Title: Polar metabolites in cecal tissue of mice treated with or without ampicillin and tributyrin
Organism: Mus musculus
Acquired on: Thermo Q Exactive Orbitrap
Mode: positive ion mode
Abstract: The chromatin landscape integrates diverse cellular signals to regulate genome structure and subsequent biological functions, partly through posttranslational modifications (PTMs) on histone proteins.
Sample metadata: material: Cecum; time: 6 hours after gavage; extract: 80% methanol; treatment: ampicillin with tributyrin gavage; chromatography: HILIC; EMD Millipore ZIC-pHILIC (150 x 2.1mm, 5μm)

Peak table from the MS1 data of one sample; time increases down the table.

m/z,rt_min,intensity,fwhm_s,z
157.170,3.19,7.0e4,35,-
714.605,3.19,2.4e5,24,1
793.556,3.19,2.4e5,57,-
844.678,3.19,1.9e5,35,-
637.305,3.19,1.4e5,102,1
796.524,3.19,1.2e5,33,-
687.576,3.19,9.0e4,42,-
61.040,3.22,2.8e5,90,-
804.552,3.25,2.1e5,58,-
56.050,3.28,1.9e5,243,-
767.540,3.28,2.9e5,62,-
798.537,3.28,9.7e4,27,-
746.511,3.28,6.9e4,27,-
124.052,3.31,1.8e5,69,-
99.055,3.31,1.4e5,35,-
338.342,3.31,1.3e5,95,-
774.541,3.37,3.4e5,71,-
772.526,3.40,7.8e4,58,-
742.635,3.43,6.9e4,46,-
147.076,3.49,1.2e5,26,-
442.205,3.49,8.1e4,47,-
168.096,3.52,1.5e5,77,-
557.287,3.52,8.2e4,22,-
790.533,3.56,7.3e4,9,-
258.116,3.58,1.5e5,16,-
246.152,3.58,9.4e4,18,-
235.169,3.61,1.0e5,24,1
85.076,3.61,7.1e4,7,-
351.017,3.64,2.1e5,20,1
733.611,3.65,7.0e4,16,-
72.972,3.70,1.1e5,7,-
485.287,3.71,8.0e4,18,-
809.651,3.77,7.7e4,73,-
72.972,3.82,1.0e5,18,-
99.055,3.89,1.2e5,57,-
147.076,3.92,1.3e5,57,-
60.081,3.92,9.0e4,142,-
285.076,3.98,4.8e5,20,1
260.132,3.98,2.6e5,18,1
611.540,4.01,9.3e4,31,1
717.589,4.04,8.1e4,49,-
585.524,4.04,7.9e4,29,-
651.534,4.07,2.7e5,46,-
733.611,4.07,8.0e4,57,-
701.558,4.10,6.3e5,64,-
689.558,4.10,2.1e5,55,1
730.595,4.10,9.6e4,38,-
241.155,4.13,8.3e4,91,-
652.537,4.13,1.3e5,37,-
655.565,4.13,7.6e4,42,-
154.050,4.16,1.8e5,38,1
276.138,4.16,1.1e5,22,-
623.503,4.17,3.9e5,31,1
613.518,4.17,8.8e4,29,-
594.376,4.17,7.3e4,70,-
859.532,4.20,5.4e5,33,1
629.546,4.20,5.3e5,35,-
597.487,4.20,3.7e5,31,1
702.564,4.20,1.8e5,42,-
874.543,4.20,1.7e5,27,-
862.550,4.20,1.7e5,33,-
857.515,4.20,1.6e5,35,-
653.549,4.20,1.3e5,42,1
456.405,4.20,7.4e4,38,-
89.071,4.22,1.7e5,55,-
335.022,4.25,2.4e5,18,1
102.091,4.25,1.8e5,248,-
210.087,4.25,7.4e4,82,-
602.522,4.26,4.0e5,35,-
863.563,4.26,3.6e5,37,-
675.543,4.26,2.5e5,59,-
594.485,4.26,7.7e4,37,-
875.547,4.26,7.0e4,26,-
276.196,4.28,2.4e5,101,-
630.553,4.29,2.2e5,35,-
190.053,4.31,8.7e4,13,-
576.506,4.32,7.8e5,35,-
573.487,4.32,1.7e5,35,-
858.521,4.32,1.0e5,37,-
589.518,4.32,8.1e4,31,1
144.982,4.34,5.8e5,29,1
861.546,4.35,3.2e5,37,-
864.567,4.35,2.1e5,37,-
834.527,4.35,1.3e5,31,-
866.581,4.35,8.4e4,33,-
606.449,4.35,7.5e4,42,-
120.065,4.37,7.9e4,27,-
835.532,4.38,6.1e5,35,-
850.544,4.38,9.9e4,27,-
856.580,4.38,7.9e4,35,-
574.491,4.38,7.9e4,37,-
469.170,4.38,7.3e4,37,-
833.517,4.38,7.3e4,27,-
454.389,4.41,2.7e5,42,1
810.526,4.41,1.8e5,33,-
865.574,4.41,1.4e5,37,-
581.436,4.41,1.1e5,35,-
676.547,4.41,1.1e5,51,-
840.573,4.44,5.7e5,37,1
578.522,4.44,4.8e5,35,-
